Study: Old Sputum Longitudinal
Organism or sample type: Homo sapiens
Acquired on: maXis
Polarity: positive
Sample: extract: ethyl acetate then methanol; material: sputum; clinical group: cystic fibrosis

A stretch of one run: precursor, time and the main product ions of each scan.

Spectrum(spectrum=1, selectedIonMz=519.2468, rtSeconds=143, mz_array=np.array([519.240,517.268,517.220,516.776,516.720,516.289,516.232,511.756,509.802,507.996,507.488,499.254,498.501,468.753,465.938,462.230,451.489,433.485,400.224,387.745,386.880,385.887,373.697,372.199,342.199,335.191,323.175,294.175,251.101,245.113,239.116,231.135,225.146,195.127,127.078,120.059]), intensity_array=np.array([1000,494,175,279,173,164,233,190,181,164,221,175,170,184,204,167,184,164,170,195,173,178,170,170,170,170,158,264,173,276,161,181,198,173,362,161]))

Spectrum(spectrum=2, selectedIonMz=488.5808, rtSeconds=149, mz_array=np.array([486.240,483.209,475.195,472.194,457.250,437.255,419.223,418.211,409.730,406.810,390.204,374.216,373.651,371.194,367.157,361.707,358.200,356.230,354.115,343.185,336.157,334.104,329.652,329.156,320.156,253.117,243.132,240.095,229.153,187.107,167.110,158.130,156.081,155.076,127.080,126.058]), intensity_array=np.array([569,467,438,467,474,460,431,649,467,482,431,431,460,715,460,577,489,613,453,503,453,584,438,474,525,591,467,438,643,657,445,431,445,1000,774,431]))

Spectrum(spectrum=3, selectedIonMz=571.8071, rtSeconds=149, mz_array=np.array([571.800,570.263,569.780,569.283,568.773,568.291,566.243,562.811,553.790,544.196,539.269,524.705,512.869,512.275,508.229,501.230,498.269,489.205,444.658,433.838,425.651,417.884,336.117,331.165,280.110,273.125,247.122,245.109,244.127,229.154,226.123,225.088,217.108,215.110,173.113,148.075]), intensity_array=np.array([1000,69,97,132,90,83,48,60,54,50,55,49,50,50,53,52,101,64,59,55,49,52,50,55,55,62,46,354,59,77,53,55,81,51,50,47]))

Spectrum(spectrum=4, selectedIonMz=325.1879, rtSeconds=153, mz_array=np.array([314.143,313.681,300.114,299.217,297.159,285.274,283.064,272.119,268.171,264.095,256.154,247.153,245.165,241.187,235.130,227.100,215.198,210.121,199.106,194.109,189.080,181.136,158.927,157.130,147.110,147.038,141.096,136.069,129.097,117.071]), intensity_array=np.array([351,357,381,679,447,518,339,351,440,387,357,476,339,405,339,708,363,375,571,333,375,345,339,655,357,345,1000,560,524,363]))

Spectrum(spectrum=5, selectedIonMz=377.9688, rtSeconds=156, mz_array=np.array([360.697,347.675,346.208,344.662,344.152,339.221,321.170,316.691,301.916,295.146,294.922,278.119,266.069,262.833,251.101,237.129,234.141,230.126,200.133,186.161,185.158,185.087,182.117,173.127,173.097,169.131,156.074,147.108,136.070,129.096,110.065]), intensity_array=np.array([263,239,263,235,243,290,408,263,294,259,231,314,828,255,278,231,365,263,333,231,239,235,235,251,267,239,255,404,243,1000,329]))

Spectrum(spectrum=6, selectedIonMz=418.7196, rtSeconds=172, mz_array=np.array([416.169,415.776,368.183,367.710,343.658,341.162,340.666,326.172,320.715,293.690,289.135,279.185,277.131,260.182,249.084,229.110,218.079,215.135,213.134,200.066,197.124,188.142,187.139,187.106,187.067,185.126,171.992,170.134,169.133,156.071,155.044,143.115,120.075,116.066,98.021,55.894]), intensity_array=np.array([117,127,168,109,122,105,131,115,139,109,114,126,110,110,172,122,115,275,119,129,187,239,1000,119,117,161,105,151,107,105,105,143,144,115,109,117]))

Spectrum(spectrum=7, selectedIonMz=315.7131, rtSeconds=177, mz_array=np.array([291.691,268.143,267.178,259.108,257.084,235.120,234.141,228.177,228.137,215.101,213.142,211.114,207.123,202.129,187.121,186.117,184.069,183.109,183.053,175.116,169.136,157.890,157.127,156.068,142.080,141.092,139.086,133.064,132.094,130.079,129.095,120.074,118.077,115.082,110.064,86.915]), intensity_array=np.array([217,199,438,196,221,217,210,196,203,221,246,192,231,196,196,669,263,196,199,192,199,199,466,310,228,210,203,203,359,235,1000,256,217,413,381,221]))

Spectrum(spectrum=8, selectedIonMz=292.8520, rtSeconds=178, mz_array=np.array([282.151,266.171,261.134,260.108,257.941,256.177,254.157,252.148,249.148,244.125,243.097,241.206,237.132,236.144,233.172,226.183,223.152,221.060,215.087,213.168,199.178,196.105,194.125,185.098,182.118,170.056,167.103,158.967,140.073,130.080,130.058,130.041,120.079,110.064,101.064,95.053]), intensity_array=np.array([123,185,134,132,119,123,1000,123,247,125,134,146,136,165,142,121,156,132,128,119,138,146,220,224,278,128,130,125,177,119,243,123,138,319,146,121]))

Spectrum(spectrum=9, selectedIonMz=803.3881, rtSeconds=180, mz_array=np.array([786.716,757.446,751.402,687.317,670.310,668.281,666.292,637.246,624.195,602.750,599.234,576.276,575.760,573.204,566.787,563.231,559.309,555.795,524.258,507.221,480.243,469.274,469.160,456.163,415.254,354.175,343.680,334.143,329.144,314.172,290.164,257.149,244.125,229.159,205.092,157.056]), intensity_array=np.array([261,251,284,261,261,346,265,318,280,289,308,280,265,446,336,256,488,284,327,280,299,407,270,256,1000,275,265,280,370,256,280,261,341,251,346,270]))

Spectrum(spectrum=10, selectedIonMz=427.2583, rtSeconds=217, mz_array=np.array([424.330,405.150,391.212,391.137,384.172,376.684,328.670,322.702,313.135,309.170,300.076,299.122,298.149,287.766,287.163,286.139,255.104,234.078,226.153,222.108,203.139,199.172,197.123,175.119,159.090,157.131,137.078,136.068,132.096,130.060,129.095,126.035,114.083,102.050,87.032,77.926]), intensity_array=np.array([346,353,386,412,405,346,353,444,353,366,379,438,346,340,366,366,392,386,353,386,451,549,1000,346,778,627,431,373,726,373,836,333,346,359,333,359]))

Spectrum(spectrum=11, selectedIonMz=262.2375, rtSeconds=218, mz_array=np.array([237.046,234.882,233.947,232.107,203.137,202.210,201.196,200.195,199.900,197.883,196.101,186.001,172.159,172.112,170.955,169.009,156.165,151.964,150.104,144.873,133.093,132.094,120.074,114.087,108.942,102.084,74.052]), intensity_array=np.array([141,90,154,167,110,151,144,1000,120,161,201,187,157,157,141,151,110,43,181,90,171,124,167,194,97,334,84]))

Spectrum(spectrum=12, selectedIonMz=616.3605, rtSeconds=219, mz_array=np.array([486.266,485.257,451.708,447.763,443.438,417.908,399.253,374.224,357.210,356.214,348.157,338.204,269.160,261.140,244.130,243.130,231.165,229.101,225.118,217.136,216.090,215.133,214.160,202.075,189.118,187.138,170.111,159.088,157.948,136.073,130.047,120.076,119.039,112.105,102.050,61.914]), intensity_array=np.array([62,84,65,63,71,62,113,174,80,162,60,102,63,147,107,1000,100,60,172,70,61,520,70,61,112,110,155,66,61,63,64,80,59,64,59,66]))

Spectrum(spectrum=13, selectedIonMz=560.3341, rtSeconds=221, mz_array=np.array([522.283,520.193,491.240,426.275,401.238,398.280,398.148,381.137,370.182,353.166,336.204,320.117,317.146,316.146,297.202,251.160,244.161,244.110,243.133,229.114,223.103,215.131,213.083,202.120,201.153,201.118,174.122,173.123,171.067,154.838,132.107,130.058,129.096,126.053,120.073,46.941]), intensity_array=np.array([117,95,95,112,195,125,145,130,95,120,98,97,128,1000,94,100,148,92,95,257,136,136,95,109,167,704,162,574,94,109,97,186,106,100,203,98]))

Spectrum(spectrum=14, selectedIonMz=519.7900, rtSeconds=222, mz_array=np.array([508.009,498.978,498.712,480.488,466.161,451.509,441.249,440.245,432.227,424.457,413.211,399.253,390.677,386.180,363.677,334.172,333.158,319.021,279.171,277.111,268.166,263.137,247.189,245.180,243.128,242.150,235.116,228.153,215.134,214.116,185.158,133.101,132.097,127.085,120.075,96.043]), intensity_array=np.array([241,237,234,230,226,248,263,365,234,237,223,325,223,234,234,259,248,237,358,274,248,296,248,336,646,248,525,223,675,230,241,263,1000,255,310,230]))

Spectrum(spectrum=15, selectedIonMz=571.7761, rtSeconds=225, mz_array=np.array([554.342,525.201,512.751,497.273,468.229,447.793,437.193,431.710,421.711,417.684,380.170,365.652,358.222,345.197,342.228,339.129,330.176,310.168,308.677,295.120,278.129,261.138,251.097,245.180,243.122,231.108,223.104,220.094,219.126,215.134,191.129,165.055,135.077,134.045,132.096,120.074]), intensity_array=np.array([422,422,416,404,398,470,428,355,355,428,337,385,416,374,349,343,361,349,343,440,428,355,813,392,374,367,596,343,337,1000,392,367,355,367,542,343]))

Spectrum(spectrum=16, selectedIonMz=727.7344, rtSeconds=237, mz_array=np.array([697.702,692.060,683.956,660.857,659.878,649.833,646.829,642.404,625.254,623.291,614.708,614.269,613.298,593.283,591.299,570.302,556.945,526.187,480.326,438.179,437.193,429.225,424.252,388.188,383.195,330.169,312.253,279.173,274.178,246.125,229.145,227.169,215.140,187.170,187.140,143.113]), intensity_array=np.array([333,265,402,323,307,270,365,286,328,291,296,254,254,296,265,275,259,286,381,360,312,286,270,550,249,513,397,291,286,265,323,249,625,307,1000,307]))

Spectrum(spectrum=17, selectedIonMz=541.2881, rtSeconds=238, mz_array=np.array([527.251,519.509,516.715,506.759,506.249,505.188,504.344,495.244,494.186,470.747,437.192,418.010,407.428,389.133,377.213,375.195,330.201,283.171,274.181,260.115,259.089,233.107,229.158,228.129,226.127,215.097,205.095,200.134,174.080,166.083,159.080,133.020,127.067,120.076,118.079,116.064]), intensity_array=np.array([267,253,263,258,253,258,300,253,267,309,1000,253,410,258,263,249,309,253,304,253,267,286,244,406,300,272,249,336,272,244,249,263,313,277,456,253]))

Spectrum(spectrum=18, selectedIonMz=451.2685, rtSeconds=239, mz_array=np.array([449.259,447.271,445.266,441.713,430.714,417.847,415.215,403.462,399.043,398.200,382.070,381.248,367.016,352.122,349.837,341.889,341.191,328.206,314.170,309.257,299.098,286.162,247.088,243.128,236.994,231.159,229.149,205.090,199.173,180.988,173.085,157.116,133.093,132.098]), intensity_array=np.array([258,269,335,390,253,302,417,308,385,269,253,269,280,363,363,297,280,302,417,302,264,286,286,1000,308,247,264,291,308,275,330,297,319,302]))

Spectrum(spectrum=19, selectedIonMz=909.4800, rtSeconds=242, mz_array=np.array([891.466,862.421,845.966,782.514,775.440,765.180,684.407,683.419,644.201,635.780,631.323,627.101,625.354,612.845,570.340,567.293,566.299,549.290,548.731,539.300,538.310,483.290,448.265,437.199,436.203,408.176,408.059,345.182,344.179,316.167,311.167,269.330,235.063,230.151,199.108,169.056]), intensity_array=np.array([196,182,209,196,249,213,333,209,258,191,204,191,182,262,200,200,347,280,200,231,307,493,187,409,227,253,284,262,1000,271,227,187,213,307,240,200]))

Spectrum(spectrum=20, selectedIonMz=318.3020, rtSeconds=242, mz_array=np.array([301.142,297.102,282.131,258.270,257.262,256.261,243.042,240.190,214.070,183.007,178.885,171.002,148.063,135.073,120.078,120.063,116.068,88.067,52.992]), intensity_array=np.array([223,187,223,259,126,1000,277,319,277,343,133,151,265,253,385,307,410,241,72]))

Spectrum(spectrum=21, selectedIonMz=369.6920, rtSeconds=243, mz_array=np.array([369.689,342.232,323.216,321.145,320.655,320.150,313.178,312.171,297.145,291.135,281.053,277.973,272.136,267.167,264.118,263.120,256.122,244.125,243.113,241.153,225.134,220.085,186.998,183.090,156.028,150.053,127.083,115.875]), intensity_array=np.array([434,451,451,672,496,1000,496,876,531,442,469,496,469,664,549,558,584,487,434,566,442,425,451,434,558,425,407,584]))

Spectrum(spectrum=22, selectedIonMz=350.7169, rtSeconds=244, mz_array=np.array([342.199,324.188,311.968,307.162,307.113,270.209,268.244,263.101,251.053,245.152,244.156,242.146,241.892,236.104,235.105,233.190,229.114,225.120,222.141,212.086,206.054,202.123,201.119,198.132,195.931,156.105,152.854,141.093,131.110,119.080,118.082,110.063,103.891,101.064,79.908,73.965]), intensity_array=np.array([191,188,173,235,217,235,188,386,202,173,338,621,239,177,206,195,1000,316,235,188,177,169,519,254,206,239,224,198,548,177,221,265,210,180,202,180]))

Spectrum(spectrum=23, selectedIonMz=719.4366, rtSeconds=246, mz_array=np.array([719.436,717.330,704.340,692.311,677.296,674.415,572.326,571.330,561.707,554.306,552.587,543.751,509.270,472.258,460.674,444.266,437.190,428.759,398.196,397.260,361.169,359.180,357.210,346.181,345.153,342.166,297.102,263.135,233.157,230.150,229.147,203.134,175.106,164.807,132.095,120.054]), intensity_array=np.array([419,618,559,500,427,375,632,566,412,618,427,390,478,765,382,478,779,397,419,434,434,654,544,375,448,456,397,757,368,419,1000,441,427,478,375,368]))

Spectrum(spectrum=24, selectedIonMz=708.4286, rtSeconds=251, mz_array=np.array([691.401,652.646,633.856,619.854,605.005,583.385,578.791,539.815,525.204,525.161,514.330,511.351,456.198,454.898,439.195,438.195,437.191,426.797,389.864,370.186,346.963,342.203,335.213,280.260,263.137,259.086,245.177,231.099,229.152,229.119,227.169,226.944,221.125,186.126,158.960,120.062]), intensity_array=np.array([101,88,91,79,91,84,76,74,81,79,81,79,81,76,74,256,1000,103,88,128,74,94,74,93,89,72,83,79,103,177,76,91,113,96,93,84]))

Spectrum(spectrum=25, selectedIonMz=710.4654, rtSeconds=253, mz_array=np.array([707.914,683.414,620.849,612.780,595.824,544.275,527.360,519.331,506.302,504.156,471.770,462.260,449.242,440.194,438.191,437.191,412.379,398.173,370.197,344.935,343.164,337.183,313.231,284.130,238.074,231.126,229.149,229.116,209.153,207.226,205.112,195.085,185.123,185.077,174.083,168.095]), intensity_array=np.array([87,79,73,81,76,95,74,81,96,74,79,95,81,115,391,1000,82,81,74,85,87,82,98,105,76,85,95,76,76,129,81,85,79,88,78,79]))

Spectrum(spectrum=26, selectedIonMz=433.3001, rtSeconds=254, mz_array=np.array([425.166,382.148,363.165,340.655,335.234,305.070,303.141,302.877,297.994,261.892,261.072,232.993,229.996,228.995,224.058,213.000,210.985,202.825,197.008,196.969,194.994,180.994,178.999,176.110,167.075,166.975,164.983,161.096,151.070,135.071,121.083,119.080,117.063,112.067,107.076,91.044]), intensity_array=np.array([348,359,354,304,315,260,337,260,293,298,293,293,282,453,309,768,282,348,359,260,619,448,536,321,265,249,260,265,265,265,287,1000,298,254,552,276]))

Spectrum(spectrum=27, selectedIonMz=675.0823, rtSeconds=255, mz_array=np.array([665.860,616.361,614.688,604.857,601.339,589.325,562.938,561.353,559.271,553.986,535.183,533.711,529.011,520.266,511.967,492.308,484.241,438.195,437.190,432.206,383.229,373.120,372.183,319.160,286.135,277.141,262.082,233.163,215.136,215.058,214.874,213.160,189.124,187.077,171.111,150.165]), intensity_array=np.array([137,157,167,165,121,150,129,124,147,160,121,170,134,139,147,150,116,265,1000,144,119,113,150,152,129,144,139,124,126,121,119,129,124,113,113,121]))

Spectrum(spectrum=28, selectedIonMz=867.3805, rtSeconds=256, mz_array=np.array([863.859,758.032,737.770,730.816,713.212,694.847,668.744,605.361,540.305,501.230,491.240,477.248,474.297,456.171,455.163,454.172,454.024,453.165,440.226,438.254,437.193,434.965,432.744,415.204,401.231,401.008,394.078,376.193,376.162,361.230,354.182,324.091,244.122,231.114,203.131,162.988]), intensity_array=np.array([66,87,65,63,65,95,75,86,89,107,65,63,60,68,104,309,74,1000,75,63,74,60,91,71,72,59,62,59,68,68,87,83,65,84,97,60]))

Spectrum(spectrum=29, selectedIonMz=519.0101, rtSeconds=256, mz_array=np.array([519.014,516.497,507.993,507.723,507.497,498.998,498.481,490.011,489.509,489.469,465.066,452.080,451.988,451.493,443.484,442.489,424.473,404.478,386.477,373.151,359.206,357.887,338.181,323.833,310.273,295.157,246.185,242.905,234.904,219.144,192.971,177.081,169.002,156.150,136.064,120.074]), intensity_array=np.array([466,336,672,366,435,450,427,450,351,458,313,427,351,1000,382,389,992,458,786,313,435,321,588,443,427,321,321,321,412,366,405,336,382,366,405,489]))

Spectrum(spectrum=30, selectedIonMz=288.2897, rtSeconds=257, mz_array=np.array([270.275,257.114,242.918,242.242,236.933,228.232,222.031,221.859,214.087,211.059,209.109,202.970,179.064,178.989,152.994,151.068,129.062,113.052,102.080,72.098,62.080]), intensity_array=np.array([323,363,323,347,331,476,564,290,427,355,371,355,105,419,436,452,452,1000,419,258,395]))

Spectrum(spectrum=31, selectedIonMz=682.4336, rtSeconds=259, mz_array=np.array([632.814,614.703,577.255,566.067,547.278,545.366,533.721,477.270,455.178,448.248,442.307,440.197,439.202,438.193,437.191,436.219,430.219,429.291,391.909,386.262,358.294,334.081,330.129,325.152,296.122,270.138,269.141,247.732,247.191,233.139,215.131,187.145,159.088,129.093,120.070,98.048]), intensity_array=np.array([90,95,86,103,92,115,106,90,83,81,112,99,95,435,1000,103,90,103,85,83,85,83,85,130,83,106,104,97,104,86,85,88,112,81,90,83]))

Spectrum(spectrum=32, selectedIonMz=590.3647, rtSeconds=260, mz_array=np.array([588.828,519.277,479.812,466.762,450.458,442.261,441.295,440.919,440.283,437.195,431.210,425.252,382.864,360.232,342.217,341.215,323.196,322.074,317.173,314.165,313.222,298.173,270.118,261.101,247.138,229.127,228.129,213.152,207.109,203.097,202.075,185.162,174.075,166.076,118.081,97.985]), intensity_array=np.array([353,346,386,386,464,1000,379,438,712,608,386,582,444,418,588,915,366,346,431,392,418,418,412,346,399,542,458,412,353,353,373,699,353,379,399,444]))

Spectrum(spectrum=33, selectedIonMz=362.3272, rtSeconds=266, mz_array=np.array([362.325,360.240,354.830,349.186,329.154,324.080,321.132,307.238,306.932,301.294,301.045,300.672,300.284,295.106,290.029,283.101,282.091,281.090,259.015,256.258,240.258,238.258,232.068,228.018,226.153,224.165,212.231,193.231,190.948,182.886,154.927,132.097,120.074]), intensity_array=np.array([200,171,205,195,78,151,239,259,176,244,83,107,1000,219,171,322,215,317,200,473,181,166,200,166,210,224,249,151,254,176,259,263,234]))

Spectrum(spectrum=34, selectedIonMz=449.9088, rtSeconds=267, mz_array=np.array([446.249,445.741,437.226,436.872,432.856,431.235,423.233,407.135,395.094,388.969,380.671,373.201,369.211,369.150,349.417,348.930,314.669,313.939,313.210,312.140,293.168,291.084,283.014,247.091,229.134,201.069,193.895,187.102,177.057,166.081,104.045]), intensity_array=np.array([566,470,626,482,675,590,735,976,578,807,603,1000,675,578,650,747,711,639,566,590,554,542,446,578,650,482,482,843,458,663,603]))

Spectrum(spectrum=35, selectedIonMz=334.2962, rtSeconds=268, mz_array=np.array([316.953,316.276,299.935,273.260,272.254,271.277,271.237,247.031,236.942,229.230,229.065,228.227,206.220,192.966,191.061,184.200,184.139,180.109,176.123,174.969,173.844,173.124,146.112,134.140,133.096,132.098,131.131,130.058,126.122,117.069,114.081,111.117,105.974,103.058,102.083,63.037]), intensity_array=np.array([71,70,71,188,778,73,70,88,75,212,71,1000,97,123,75,431,81,83,66,96,107,84,178,66,83,245,78,81,84,96,76,89,94,96,96,84]))

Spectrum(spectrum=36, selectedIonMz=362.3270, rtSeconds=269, mz_array=np.array([362.325,360.235,345.309,323.114,320.156,315.026,302.179,301.290,300.284,298.273,267.329,263.140,257.267,256.257,252.120,251.044,246.934,243.967,214.941,212.231,203.063,201.925,189.146,189.012,186.996,182.093,176.139,164.144,162.889,143.955,136.910,132.099,131.081,120.070,119.039,60.891]), intensity_array=np.array([321,309,260,273,236,242,230,333,1000,291,255,382,630,527,339,364,364,194,412,242,249,182,218,321,194,285,309,400,297,279,394,321,382,321,315,230]))

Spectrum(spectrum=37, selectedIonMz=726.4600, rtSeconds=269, mz_array=np.array([726.450,709.291,662.871,641.366,615.878,539.339,533.229,513.238,499.188,492.308,453.157,441.885,441.015,438.208,438.129,437.186,405.183,389.185,335.158,327.297,326.999,312.246,309.174,266.121,243.122,242.146,231.090,228.057,217.126,213.087,175.100,159.088,156.939,156.071,152.060,136.073]), intensity_array=np.array([138,132,129,154,178,138,126,157,185,154,289,126,132,320,203,1000,132,154,126,172,200,665,132,141,135,160,145,141,151,126,182,135,145,157,145,166]))

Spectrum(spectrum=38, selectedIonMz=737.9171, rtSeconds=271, mz_array=np.array([736.415,735.486,715.557,673.377,669.120,663.881,658.371,656.387,644.312,619.393,617.409,606.851,513.098,507.270,475.815,457.256,453.173,441.283,439.200,439.029,438.194,437.192,423.085,415.127,355.127,345.164,279.132,263.130,229.155,229.119,227.166,218.091,205.127,182.082,137.078,136.072]), intensity_array=np.array([110,93,87,89,79,110,108,95,104,85,126,81,81,106,79,77,77,91,77,122,269,1000,77,77,118,81,95,137,104,83,103,101,99,242,95,139]))

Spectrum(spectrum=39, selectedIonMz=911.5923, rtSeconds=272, mz_array=np.array([909.490,896.028,818.982,816.990,809.026,779.384,772.412,739.933,694.522,600.272,598.951,598.839,497.375,471.887,442.295,441.350,440.193,439.195,438.191,437.742,437.191,432.504,431.276,418.400,405.419,404.246,374.178,347.148,327.207,311.129,297.346,286.152,247.081,229.146,199.178,130.058]), intensity_array=np.array([56,59,55,65,91,81,52,64,50,61,87,56,57,85,56,90,61,117,486,64,1000,53,91,65,57,76,74,56,82,63,71,55,59,55,59,68]))

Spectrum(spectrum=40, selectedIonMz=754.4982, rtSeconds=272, mz_array=np.array([711.945,670.850,641.910,635.379,634.351,583.794,568.963,537.243,508.898,497.287,488.180,485.205,443.165,439.216,438.196,437.193,384.255,369.876,343.227,341.277,340.276,340.134,339.250,326.923,321.218,288.861,268.146,261.098,256.744,252.123,215.137,173.126,169.126,167.083,166.081,120.077]), intensity_array=np.array([204,118,118,153,188,153,148,137,118,159,118,142,134,172,151,497,164,145,118,347,1000,121,167,153,159,126,140,137,169,202,180,191,194,175,183,156]))
